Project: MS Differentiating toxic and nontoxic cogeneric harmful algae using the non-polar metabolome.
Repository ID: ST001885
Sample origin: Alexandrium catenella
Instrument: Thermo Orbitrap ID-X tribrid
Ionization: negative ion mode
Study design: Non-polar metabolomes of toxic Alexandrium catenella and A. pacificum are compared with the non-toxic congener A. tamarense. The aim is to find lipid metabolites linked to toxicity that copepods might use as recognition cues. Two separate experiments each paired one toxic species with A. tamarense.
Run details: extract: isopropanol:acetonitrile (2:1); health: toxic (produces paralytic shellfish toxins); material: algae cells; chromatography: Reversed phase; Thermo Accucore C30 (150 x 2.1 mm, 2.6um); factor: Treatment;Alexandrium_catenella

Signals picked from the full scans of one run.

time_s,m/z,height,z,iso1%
51,338.124,1.1e5,-,-
51,335.150,1.1e5,-,-
51,445.163,1.1e5,-,-
51,227.060,1.0e5,-,-
51,489.191,8.9e4,-,-
51,391.116,8.8e4,-,-
51,779.305,8.0e4,-,-
51,433.164,7.8e4,-,-
51,517.186,7.8e4,-,-
51,385.142,7.7e4,-,-
51,387.121,7.4e4,-,-
51,383.163,7.2e4,-,-
51,175.028,6.9e4,-,-
51,365.173,6.8e4,-,-
52,363.121,2.0e5,-,-
52,402.917,1.7e5,-,-
52,319.095,1.6e5,-,-
52,1586.012,1.5e5,1,70
52,343.131,1.5e5,-,-
52,497.335,1.4e5,-,-
52,373.142,1.3e5,-,-
52,421.143,1.1e5,-,-
52,1788.022,1.0e5,-,-
52,429.169,9.3e4,-,-
52,457.157,8.9e4,-,-
52,731.321,8.3e4,-,-
52,357.147,8.3e4,-,-
52,154.869,8.2e4,-,-
52,365.118,8.2e4,-,-
52,162.842,8.0e4,-,-
52,459.180,7.8e4,-,-
52,463.211,6.9e4,-,-
52,409.127,6.9e4,-,-
52,385.166,3.8e5,1,32
52,431.148,2.9e5,1,37
52,359.150,2.4e5,-,-
52,483.149,2.3e5,-,-
52,209.834,2.3e5,-,-
52,421.164,1.6e5,-,-
52,466.186,1.5e5,-,-
52,293.140,1.5e5,-,-
52,352.140,1.5e5,-,-
52,353.160,1.4e5,-,-
52,311.150,1.4e5,-,-
52,343.139,1.4e5,-,-
52,331.095,1.3e5,-,-
52,349.142,1.2e5,-,-
52,299.866,1.2e5,-,-
52,243.756,1.1e5,-,-
52,715.325,1.1e5,1,56
52,243.124,1.0e5,-,-
52,203.799,1.0e5,-,-
52,313.129,9.6e4,-,-
52,405.169,9.3e4,-,-
52,335.127,9.1e4,-,-
52,202.996,8.8e4,-,-
52,393.156,8.7e4,-,-
52,301.085,8.5e4,-,-
52,381.155,8.2e4,-,-
52,169.087,8.2e4,-,-
52,317.139,8.1e4,-,-
52,435.143,8.0e4,-,-
52,321.092,8.0e4,-,-
52,377.174,7.7e4,-,-
52,435.179,7.3e4,-,-
52,311.114,7.2e4,-,-
52,381.168,7.0e4,-,-
52,443.185,6.9e4,-,-
53,165.022,2.9e5,-,-
53,415.153,2.8e5,1,30
53,403.153,1.4e5,-,-
53,319.155,1.3e5,-,-
53,509.165,1.2e5,-,-
53,259.119,1.1e5,-,-
53,241.759,1.1e5,-,-
53,229.091,1.1e5,-,-
53,220.054,9.9e4,-,-
53,235.098,9.7e4,-,-
53,352.995,9.5e4,-,-
53,219.892,9.3e4,-,-
53,483.180,9.1e4,-,-
53,421.200,9.1e4,-,-
53,337.166,8.8e4,-,-
53,463.175,8.7e4,-,-
53,726.358,8.3e4,-,-
53,409.164,8.2e4,-,-
53,485.196,7.9e4,-,-
53,433.200,7.7e4,-,-
53,241.109,7.5e4,-,-
53,447.180,7.5e4,-,-
53,451.211,7.3e4,-,-
53,477.190,7.0e4,-,-
53,156.866,6.9e4,-,-
53,200.999,2.7e5,-,-
53,371.127,1.8e5,-,-
53,309.135,1.6e5,-,-
53,493.185,1.6e5,1,26
53,381.132,1.5e5,-,-
53,163.897,1.4e5,-,-
53,239.761,1.3e5,-,-
